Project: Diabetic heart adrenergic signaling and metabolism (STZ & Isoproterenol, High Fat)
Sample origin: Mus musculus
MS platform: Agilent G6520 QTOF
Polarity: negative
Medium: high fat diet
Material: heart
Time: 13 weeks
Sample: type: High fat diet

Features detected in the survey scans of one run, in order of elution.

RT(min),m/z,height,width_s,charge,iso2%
22.51,579.016,2.6e3,7,-,-
22.51,386.978,1.2e3,8,-,-
22.56,417.091,1.1e3,11,-,-
22.58,377.987,3.0e3,13,-,-
22.58,87.007,1.3e3,10,-,-
22.58,461.264,9.2e2,74,-,-
22.60,293.992,4.4e3,12,-,-
22.60,129.017,3.5e3,12,-,-
22.60,411.070,2.5e3,14,-,-
22.60,379.983,1.5e3,14,-,-
22.60,179.025,8.9e2,11,-,-
22.61,456.959,2.1e3,16,1,22
22.61,300.011,1.9e3,10,-,-
22.61,85.028,1.3e3,8,-,-
22.61,380.982,1.1e3,14,-,-
22.61,67.018,9.2e2,12,-,-
22.61,199.041,8.6e2,9,-,-
22.63,134.034,1.6e3,12,-,-
22.63,425.084,1.1e3,11,-,-
22.63,449.943,1.1e3,15,-,-
22.64,147.027,1.8e3,13,-,-
22.64,196.033,1.2e3,12,-,-
22.66,620.011,2.7e3,11,-,-
22.68,742.053,3.9e3,10,1,-
22.68,620.007,2.9e3,11,-,-
22.69,764.036,1.0e3,9,-,-
22.73,983.975,9.0e2,6,-,-
22.76,156.943,1.5e3,29,-,-
22.79,310.895,1.9e3,10,-,-
22.79,184.982,1.3e3,9,-,-
22.81,350.853,1.1e3,70,-,-
22.81,314.902,9.2e2,9,-,-
22.81,366.885,8.4e2,13,-,-
22.84,938.982,8.5e2,47,-,-
22.86,287.907,1.4e3,21,-,-
22.88,272.878,2.8e3,238,-,-
22.91,338.892,9.0e2,8,-,-
22.91,260.914,8.7e2,27,-,-
22.93,194.906,3.1e3,18,-,-
22.93,196.973,1.3e3,6,-,-
